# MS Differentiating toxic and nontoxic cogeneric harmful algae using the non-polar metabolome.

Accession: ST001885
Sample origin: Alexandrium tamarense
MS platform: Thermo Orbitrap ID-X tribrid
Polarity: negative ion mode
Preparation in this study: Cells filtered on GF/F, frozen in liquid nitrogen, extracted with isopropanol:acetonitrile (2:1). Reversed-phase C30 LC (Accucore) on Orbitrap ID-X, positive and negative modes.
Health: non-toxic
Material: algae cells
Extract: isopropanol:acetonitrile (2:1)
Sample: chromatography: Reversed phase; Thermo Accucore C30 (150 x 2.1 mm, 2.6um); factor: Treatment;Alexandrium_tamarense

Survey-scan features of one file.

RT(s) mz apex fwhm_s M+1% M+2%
160 966.917 2.6e5 4 - -
160 984.261 2.1e5 5 - -
160 1185.768 1.6e5 3 83 -
160 927.580 1.5e5 4 - -
160 985.278 1.4e5 6 - -
160 992.487 1.2e5 4 - -
160 844.534 1.1e5 6 - -
160 981.549 9.5e4 4 - -
160 683.474 7.9e4 16 - -
160 905.531 2.1e5 5 - -
160 755.474 1.3e5 3 - -
160 881.510 9.1e4 4 - -
160 687.448 8.0e4 8 - -
161 981.582 3.4e5 4 62 -
161 902.549 3.3e5 4 73 26
161 929.511 2.8e5 3 55 -
161 721.420 2.1e5 5 59 -
161 1003.527 1.8e5 3 - -
161 999.594 1.4e5 4 - -
161 255.233 1.1e5 7 - -
161 673.344 1.1e5 4 - -
161 686.410 1.0e5 7 - -
161 1046.529 9.3e4 7 - -
161 736.453 8.3e4 12 - -
161 998.540 3.5e5 5 75 -
161 748.429 2.9e5 3 - -
161 853.580 2.8e5 9 - -
161 837.549 2.3e5 4 48 -
161 860.376 1.8e5 3 - -
161 1092.518 1.3e5 4 - -
161 667.479 1.2e5 6 - -
162 597.390 1.8e5 3 - -
162 672.488 1.1e5 4 - -
162 897.606 1.1e5 4 - -
162 1665.958 8.5e4 4 - -
162 881.575 8.0e4 4 - -
162 769.466 3.3e5 4 48 -
162 669.458 2.2e5 3 29 -
162 734.414 1.2e5 3 - -
162 987.532 1.2e5 3 - -
